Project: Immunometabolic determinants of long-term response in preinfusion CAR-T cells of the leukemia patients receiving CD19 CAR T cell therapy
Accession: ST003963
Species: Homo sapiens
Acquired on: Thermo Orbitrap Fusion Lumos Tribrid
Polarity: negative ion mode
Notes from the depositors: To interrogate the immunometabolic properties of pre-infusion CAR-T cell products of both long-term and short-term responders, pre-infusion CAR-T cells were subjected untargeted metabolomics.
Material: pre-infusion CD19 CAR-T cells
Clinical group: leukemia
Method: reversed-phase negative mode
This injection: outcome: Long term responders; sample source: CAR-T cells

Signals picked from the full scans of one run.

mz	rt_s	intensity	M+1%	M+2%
1342.091	54	1.9e5	-	-
809.339	54	1.9e5	-	-
960.784	54	1.8e5	-	-
1345.252	54	1.8e5	-	-
892.796	54	1.6e5	-	-
787.848	54	1.6e5	-	-
1013.302	54	1.6e5	158	-
911.319	54	1.6e5	-	-
1047.295	54	1.6e5	-	-
562.899	54	1.5e5	-	-
1177.768	54	1.5e5	-	-
1274.765	54	1.4e5	-	-
997.160	54	1.3e5	-	-
771.831	54	1.3e5	-	-
907.807	54	1.3e5	-	-
484.871	54	1.3e5	-	-
1133.472	54	1.2e5	304	-
666.842	54	1.2e5	-	-
652.855	54	1.1e5	-	-
128.960	54	1.1e5	-	-
703.844	54	9.3e4	-	-
450.908	55	3.4e5	-	-
586.883	55	3.2e5	-	-
156.976	55	2.8e5	-	-
382.921	55	2.4e5	-	-
654.871	55	2.3e5	-	-
790.846	55	2.3e5	-	-
722.858	55	2.1e5	-	-
926.821	55	2.0e5	-	-
858.834	55	1.9e5	-	-
719.859	55	1.3e5	-	-
1054.780	55	1.1e5	-	-
416.829	57	3.4e5	-	-
378.807	57	3.1e5	-	-
342.874	57	3.0e5	-	-
454.804	57	2.8e5	-	-
476.785	57	2.3e5	-	-
282.872	57	3.3e5	-	-
612.639	57	2.6e5	-	-
416.781	57	2.4e5	-	-
592.702	57	1.8e5	-	-
554.681	58	2.6e5	-	-
355.006	58	2.3e5	-	-
412.965	58	3.4e5	-	-
590.657	58	3.3e5	-	-
368.758	58	3.3e5	-	-
446.719	58	3.2e5	-	-
346.776	58	3.1e5	-	-
468.926	58	3.1e5	-	-
342.734	58	2.9e5	-	-
508.719	58	2.8e5	-	-
648.615	58	2.8e5	-	-
424.720	58	2.8e5	-	-
546.676	58	2.4e5	-	-
668.602	58	2.3e5	-	-
406.732	58	2.3e5	-	-
448.716	58	2.2e5	-	-
344.779	58	2.2e5	-	-
472.968	58	2.1e5	-	-
488.717	58	1.9e5	-	-
444.722	58	1.8e5	-	-
308.802	58	1.4e5	-	-
428.761	58	1.4e5	-	-
122.025	58	1.2e5	-	-
474.787	59	3.3e5	-	-
216.881	59	2.9e5	-	-
138.915	59	2.9e5	-	-
394.799	59	2.8e5	-	-
452.758	59	2.6e5	-	-
183.963	59	2.6e5	-	-
170.903	59	2.3e5	-	-
286.820	59	2.2e5	-	-
158.847	59	2.1e5	-	-
108.902	59	2.0e5	-	-
406.779	59	1.9e5	-	-
110.899	59	1.9e5	-	-
248.864	59	1.7e5	-	-
336.841	59	1.6e5	-	-
301.926	59	1.5e5	-	-
348.820	59	1.5e5	-	-
452.806	59	3.2e5	-	-
145.062	59	2.8e5	-	-
156.866	59	2.3e5	-	-
195.802	59	1.6e5	-	-
258.874	59	1.5e5	-	-
288.779	59	1.3e5	-	-
594.747	59	1.1e5	-	-
156.933	59	9.0e4	-	-
418.826	59	7.9e4	-	-
243.967	60	3.3e5	-	-
218.036	60	2.3e5	-	-
197.799	60	1.9e5	-	-
142.976	60	1.3e5	-	-
536.788	60	1.2e5	-	-
510.764	60	1.2e5	-	-
363.926	60	1.2e5	-	-
410.821	60	1.0e5	-	-
290.862	60	8.3e4	-	-
379.930	60	6.8e4	-	-
197.023	60	6.7e4	-	-
